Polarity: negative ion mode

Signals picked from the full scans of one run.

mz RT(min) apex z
307.782 5.54 1.7e1 -
246.934 5.56 1.8e1 -
144.893 5.58 2.0e1 -
237.874 5.58 9.1e0 -
307.803 5.59 2.0e1 -
218.826 5.61 1.2e1 -
401.811 5.63 1.2e1 -
801.256 5.63 4.1e0 -
304.787 5.68 2.1e1 -
184.891 5.68 1.2e1 -
143.900 5.71 2.1e1 -
246.937 5.71 1.8e1 -
188.885 5.71 1.1e1 -
309.791 5.75 4.1e0 -
137.012 5.78 2.0e1 -
190.888 5.78 1.8e1 -
492.100 5.78 1.0e1 -
749.269 5.78 7.1e0 -
187.895 5.82 9.1e0 -
240.870 5.83 1.5e1 -
145.898 5.87 1.9e1 -
100.934 5.87 8.7e0 -
965.268 5.88 1.1e1 -
532.746 5.88 7.1e0 -
270.865 5.90 9.1e0 -
598.230 5.93 1.7e1 -
148.901 5.95 1.9e1 -
344.857 5.95 1.4e1 -
340.852 5.95 1.1e1 -
299.186 5.97 1.5e1 -
189.887 5.97 6.1e0 -
304.788 6.00 2.4e1 -
140.899 6.00 2.3e1 -
262.819 6.00 1.4e1 -
429.799 6.00 1.3e1 -
187.886 6.00 1.2e1 -
143.898 6.02 2.4e1 -
305.792 6.04 1.9e1 -
308.778 6.05 1.7e1 -
229.816 6.05 6.1e0 -
248.944 6.07 2.3e1 -
487.137 6.09 4.1e0 -
247.943 6.10 1.2e1 -
262.824 6.10 1.0e1 -
180.858 6.12 6.1e0 -
137.008 6.17 1.8e1 -
220.832 6.17 1.3e1 -
304.793 6.19 1.7e1 -
591.167 6.19 9.1e0 -
301.787 6.19 6.1e0 -
219.832 6.21 7.1e0 -
246.937 6.22 2.0e1 -
178.851 6.22 6.4e0 -
144.898 6.24 2.3e1 -
190.890 6.24 2.0e1 -
145.899 6.24 1.8e1 -
112.986 6.24 7.2e0 -
220.825 6.26 1.2e1 -
949.309 6.27 1.6e1 -
187.888 6.27 1.2e1 -
316.871 6.27 1.0e1 -
140.901 6.29 2.1e1 -
308.784 6.29 1.6e1 -
457.778 6.29 1.0e1 -
187.944 6.29 7.3e0 -
178.891 6.29 5.1e0 -
577.156 6.31 1.7e1 -
242.821 6.31 3.0e0 -
246.938 6.33 2.1e1 -
310.783 6.33 1.4e1 -
634.694 6.33 6.1e0 -
301.794 6.36 1.4e1 -
270.868 6.38 1.2e1 -
247.935 6.38 1.0e1 -
239.900 6.38 6.1e0 -
104.931 6.38 4.1e0 -
146.938 6.39 1.8e1 -
262.819 6.39 1.2e1 -
187.884 6.41 1.3e1 -
218.830 6.41 1.2e1 -
174.863 6.41 1.1e1 -
260.822 6.41 9.1e0 -
190.923 6.41 6.3e0 -
561.327 6.43 8.1e0 -
312.792 6.44 4.1e0 -
344.859 6.46 1.6e1 -
189.890 6.46 1.2e1 -
112.987 6.46 5.1e0 -
304.871 6.50 5.1e0 -
154.947 6.50 3.0e0 -
401.808 6.51 1.2e1 -
306.785 6.53 1.8e1 -
302.788 6.53 1.4e1 -
104.927 6.53 5.1e0 -
248.941 6.55 2.1e1 -
184.888 6.55 1.1e1 -
310.785 6.55 9.1e0 -
855.240 6.56 7.1e0 -
542.731 6.56 7.1e0 -
340.858 6.58 1.2e1 -
